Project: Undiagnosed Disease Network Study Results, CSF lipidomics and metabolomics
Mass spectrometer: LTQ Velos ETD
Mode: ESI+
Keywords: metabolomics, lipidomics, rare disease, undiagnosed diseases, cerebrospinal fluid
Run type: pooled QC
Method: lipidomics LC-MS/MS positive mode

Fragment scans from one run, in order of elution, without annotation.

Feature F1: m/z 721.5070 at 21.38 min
# S, 30-100%
184.065
# W, 0-10%
703.646	663.618	661.594	591.441	185.060

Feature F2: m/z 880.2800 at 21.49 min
# S, 30-100%
237.080
# M, 10-30%
239.076	238.080
# W, 0-10%
312.099	311.098	223.064	163.061

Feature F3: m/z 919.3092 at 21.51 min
# S, 30-100%
860.678	834.636	833.916	818.597	492.434
# M, 10-30%
901.580	900.619	861.634	859.566	858.556	769.633	768.656
# W, 0-10%
844.664	493.275

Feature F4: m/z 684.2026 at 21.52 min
# S, 30-100%
429.089	359.029	355.070	341.018	221.085
# M, 10-30%
400.985	299.062	285.010	281.052	239.095	225.043	149.045
# W, 0-10%
267.000	207.033

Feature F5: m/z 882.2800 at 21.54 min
# S, 30-100%
239.076	238.080	237.080
# W, 0-10%
313.096	312.100	311.097	241.073	240.078	225.056	223.064	163.061

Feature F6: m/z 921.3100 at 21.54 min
# S, 30-100%
903.681	862.705	861.674	860.698	836.586	492.490
# M, 10-30%
902.488	839.862	835.690	821.627	819.600	818.510	518.483	493.511

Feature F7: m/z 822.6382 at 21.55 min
# S, 30-100%
763.627	184.021
# W, 0-10%
762.593	639.641

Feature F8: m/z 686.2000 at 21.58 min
# S, 30-100%
431.088	361.027	360.030	359.029	357.068	356.071	355.070	343.016	342.019	341.018	225.043	221.085	149.045
# M, 10-30%
281.052

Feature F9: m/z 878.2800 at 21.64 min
# S, 30-100%
829.272
# M, 10-30%
818.651	237.072
# W, 0-10%
827.899	819.664	607.161	311.149

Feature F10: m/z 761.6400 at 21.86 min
# S, 30-100%
184.056
# M, 10-30%
742.697	185.025
# W, 0-10%
743.690	186.036

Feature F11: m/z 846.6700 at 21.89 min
# S, 30-100%
788.656	787.666
# M, 10-30%
816.980	504.391
# W, 0-10%
829.725	828.407	810.706	807.747	786.766	705.569	684.725	661.712	506.509	184.089

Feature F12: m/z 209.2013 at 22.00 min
# S, 30-100%
191.163	167.209	152.186	149.059
# M, 10-30%
153.200	124.128	100.131
# W, 0-10%
173.146	166.145	151.143	135.129	123.102	121.094	113.119

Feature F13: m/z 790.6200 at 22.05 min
# S, 30-100%
666.555	184.033
# M, 10-30%
186.027	185.050
# W, 0-10%
773.686	772.611	760.569	731.620	605.599	406.294

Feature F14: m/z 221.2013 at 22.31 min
# S, 30-100%
203.249	161.124
# M, 10-30%
204.196	193.165	185.145	175.201	162.152
# W, 0-10%
179.220	164.185	151.086	136.141	133.179	113.128

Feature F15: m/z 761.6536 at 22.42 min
# S, 30-100%
638.625	184.047
# M, 10-30%
743.629

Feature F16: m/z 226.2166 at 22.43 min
# S, 30-100%
167.213	166.131	141.139	100.094	86.104
# M, 10-30%
209.160	208.230	150.112	123.138
# W, 0-10%
165.174	155.176	151.180	142.091	126.095

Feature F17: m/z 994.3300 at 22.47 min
# S, 30-100%
976.687	975.598	934.614	933.587	909.506	821.741	795.703
# M, 10-30%
984.728	956.275	935.632	912.722	853.756	844.828	816.887

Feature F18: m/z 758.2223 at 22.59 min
# S, 30-100%
415.038	359.029	355.071	341.019	299.062	281.052	221.085	149.045
# M, 10-30%
429.090	344.977	285.010	239.096	225.043	147.066

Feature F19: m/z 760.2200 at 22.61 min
# S, 30-100%
415.037	359.029	355.070	343.017	342.019	341.018	299.062	283.049	282.052	281.052	225.043	221.085	184.074	149.045

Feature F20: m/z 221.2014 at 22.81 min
# S, 30-100%
203.137
# M, 10-30%
204.207	193.109	179.166	165.188	163.178	162.061	161.172
# W, 0-10%
177.229	155.194

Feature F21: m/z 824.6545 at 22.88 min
# S, 30-100%
765.696	184.033
# M, 10-30%
764.600	683.667
# W, 0-10%
807.679	806.615	198.158

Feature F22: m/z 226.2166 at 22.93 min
# S, 30-100%
208.168	168.163	167.186	166.105	141.117	100.099	86.112
# M, 10-30%
209.126	150.090	123.111	72.043
# W, 0-10%
184.197	140.164	127.158

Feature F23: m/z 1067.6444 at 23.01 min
# S, 30-100%
955.520	899.458	843.395
# M, 10-30%
1011.583	787.334
# W, 0-10%
731.263

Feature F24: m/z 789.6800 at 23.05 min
# S, 30-100%
184.042
# M, 10-30%
771.676	185.038
# W, 0-10%
733.412	186.058

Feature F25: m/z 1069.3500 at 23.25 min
# S, 30-100%
1052.207	1013.694
# M, 10-30%
1009.811	871.771	812.597	788.553	787.758	785.651	759.474	587.481	483.224
# W, 0-10%
844.901	843.472	479.092

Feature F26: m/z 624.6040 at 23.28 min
# S, 30-100%
616.021	615.304	607.574	606.798	606.159	568.526	566.611	564.458
# M, 10-30%
595.863	563.570	536.486	383.253	380.268	356.415

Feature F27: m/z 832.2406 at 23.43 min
# S, 30-100%
355.070	299.062	281.052	221.085
# M, 10-30%
415.037	400.985	359.029	341.018	285.010	266.999	239.096	225.043	149.045
# W, 0-10%
147.066

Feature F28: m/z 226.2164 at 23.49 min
# S, 30-100%
167.171	166.133	141.110	100.099
# M, 10-30%
209.260	208.174	169.146	168.212
# W, 0-10%
180.155	155.173	143.175	127.097	122.160	99.057

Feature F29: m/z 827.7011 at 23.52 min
# S, 30-100%
184.027
# M, 10-30%
809.722	768.619
# W, 0-10%
827.705	767.682

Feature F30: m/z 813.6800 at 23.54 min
# S, 30-100%
184.015
# M, 10-30%
796.577	795.764	754.715
# W, 0-10%
784.654	783.983	753.593	651.685

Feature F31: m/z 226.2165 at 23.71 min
# S, 30-100%
167.188	166.135	141.133	100.135
# M, 10-30%
209.209	150.138
# W, 0-10%
198.170	194.182	185.093	169.185	165.081	154.164

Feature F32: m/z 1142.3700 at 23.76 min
# S, 30-100%
1133.926	1125.815	1124.688	1123.701	1084.562	1082.163	1057.741	1039.677	980.593	923.756	900.757	885.505	875.832	860.707

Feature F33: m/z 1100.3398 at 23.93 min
# S, 30-100%
1052.359
# M, 10-30%
1083.518	1051.348
# W, 0-10%
1075.939	1075.210	1065.890	1063.741	1043.861	1016.858	998.483	756.545	755.814	681.765	237.125

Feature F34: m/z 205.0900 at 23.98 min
# S, 30-100%
205.086
# M, 10-30%
163.112	135.117	135.080
# W, 0-10%
176.909	159.117	149.097	92.072

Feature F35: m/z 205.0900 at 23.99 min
# S, 30-100%
187.196	164.037	149.090
# M, 10-30%
177.135	163.081	159.038	145.122
# W, 0-10%
199.994	188.106	149.925	147.125	137.180

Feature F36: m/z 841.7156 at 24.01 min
# S, 30-100%
184.062
# M, 10-30%
823.739	782.623	781.681
# W, 0-10%
794.602	780.672

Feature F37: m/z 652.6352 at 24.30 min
# S, 30-100%
635.439	634.574
# M, 10-30%
641.352	636.551	594.434	593.317	565.370
# W, 0-10%
616.754	608.234	592.487	581.053	567.309	537.292	468.446

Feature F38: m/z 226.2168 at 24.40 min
# S, 30-100%
168.192	167.182	166.066	100.117
# M, 10-30%
209.209	208.117	150.110	140.147	123.143
# W, 0-10%
184.181	169.142	155.193	152.154	126.004

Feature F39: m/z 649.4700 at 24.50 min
# S, 30-100%
649.467
# M, 10-30%
442.296
# W, 0-10%
593.405	592.402	443.299	441.293	404.244	403.241	386.234	385.230	348.181	347.178	189.164	147.117

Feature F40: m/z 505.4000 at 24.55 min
# S, 30-100%
505.402	496.936
# M, 10-30%
488.439	487.448	447.235	445.340
# W, 0-10%
469.245	446.145	420.001	417.165	378.688	348.129	283.108	253.047

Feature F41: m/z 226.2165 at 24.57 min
# S, 30-100%
168.197	167.182	166.114	141.131	100.129
# M, 10-30%
209.208	208.141	184.181	169.214
# W, 0-10%
185.005	180.162	155.202	143.165	127.160

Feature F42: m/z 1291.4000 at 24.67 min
# S, 30-100%
1282.693	1233.143	1217.046	1106.094	1083.610	1075.282	700.379	610.059
# M, 10-30%
1264.160	1230.718	1228.830	1064.878	631.426	619.238

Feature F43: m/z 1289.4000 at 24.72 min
# S, 30-100%
1272.171	1271.093	1239.114	1238.167	1230.220	1226.942	1204.377	1203.321	1139.242	947.206
# M, 10-30%
1229.160	1128.848	907.653	756.680

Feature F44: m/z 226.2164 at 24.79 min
# S, 30-100%
168.193	167.184	166.164	141.127	100.137
# M, 10-30%
208.193	184.224	150.168
# W, 0-10%
169.172	152.139	140.094	127.127	126.098	72.023

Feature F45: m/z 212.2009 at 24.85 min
# S, 30-100%
152.177	141.189	123.166	100.121
# M, 10-30%
194.208	140.112	126.146
# W, 0-10%
193.209	179.215	176.164	170.181	142.035	124.129	58.057

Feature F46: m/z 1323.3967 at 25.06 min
# S, 30-100%
237.080
# M, 10-30%
239.077	238.080	223.063
# W, 0-10%
1261.283	1120.665	1066.932	683.592	531.133	380.389	366.700	318.126	219.888

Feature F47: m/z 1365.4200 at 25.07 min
# S, 30-100%
1347.528	1338.943	1330.153	1327.105	1319.895	1302.868	1279.909	1277.943	1264.355	1249.455	1205.866	1042.266	859.739	362.265

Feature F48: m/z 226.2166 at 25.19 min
# S, 30-100%
226.213	166.084	100.101	86.117
# M, 10-30%
167.212	141.150
# W, 0-10%
208.194	192.203	184.211	180.192	169.196	165.159	154.143	109.126

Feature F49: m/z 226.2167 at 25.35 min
# S, 30-100%
168.180	166.126	141.120	100.116	86.120
# M, 10-30%
209.151	208.169	150.175	123.161
# W, 0-10%
180.088	169.219	155.114	140.123	126.153

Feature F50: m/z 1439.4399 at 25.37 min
# S, 30-100%
1420.063	1408.805	1403.047	1372.253	1371.165	1321.837	1289.855	1280.739	1184.957	1112.558	1110.303	1085.963	1007.292	853.551

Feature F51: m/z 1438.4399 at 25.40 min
# S, 30-100%
1420.274	1403.063	1381.636	1376.500	1352.643	1309.236	1288.781	1268.048	1168.767	1156.999	1154.054	1139.059	1103.664	1097.931

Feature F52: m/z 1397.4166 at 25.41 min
# S, 30-100%
237.080
# M, 10-30%
238.080	223.064
# W, 0-10%
1274.264	935.339	690.809	506.462	481.880	435.853	336.343	207.070	207.026	200.234	175.817

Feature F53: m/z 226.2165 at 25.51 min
# S, 30-100%
168.188	167.202	166.102	141.172	100.113
# M, 10-30%
209.267	208.125
# W, 0-10%
165.196	140.184	136.175	114.134	98.118

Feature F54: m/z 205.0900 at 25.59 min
# S, 30-100%
149.083
# M, 10-30%
187.085	164.021	161.201	145.112
# W, 0-10%
203.093	188.074	176.086	159.172	137.051	120.146	117.150	105.098

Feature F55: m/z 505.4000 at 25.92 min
# S, 30-100%
496.899	488.428	487.357	447.253	445.241
# M, 10-30%
497.541	470.317	446.171	421.136	420.112	417.372	391.273	387.444	253.000

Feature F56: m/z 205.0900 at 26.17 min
# S, 30-100%
187.072	177.078	149.064
# M, 10-30%
163.967
# W, 0-10%
188.171	159.100	147.194	145.050	119.158	109.143

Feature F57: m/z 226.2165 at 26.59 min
# S, 30-100%
168.161	167.190	166.163	141.101
# M, 10-30%
208.213	123.143
# W, 0-10%
192.217	185.153	142.150	128.158	127.163	122.136

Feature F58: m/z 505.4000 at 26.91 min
# S, 30-100%
505.407	496.978
# M, 10-30%
488.254	487.287	447.152	445.267	253.021
# W, 0-10%
463.322	446.386	429.364	421.163	417.180	379.336	268.992

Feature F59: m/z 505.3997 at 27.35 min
# S, 30-100%
497.561	496.936	488.282	487.401	447.326	252.968
# M, 10-30%
469.466	463.436	449.317	445.292	444.686	421.168	417.351	347.404

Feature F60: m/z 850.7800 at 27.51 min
# S, 30-100%
833.878	605.621	579.590	577.605	576.607	551.556	550.573	549.600
# M, 10-30%
604.652	578.600	575.599
# W, 0-10%
850.781	553.576	552.565
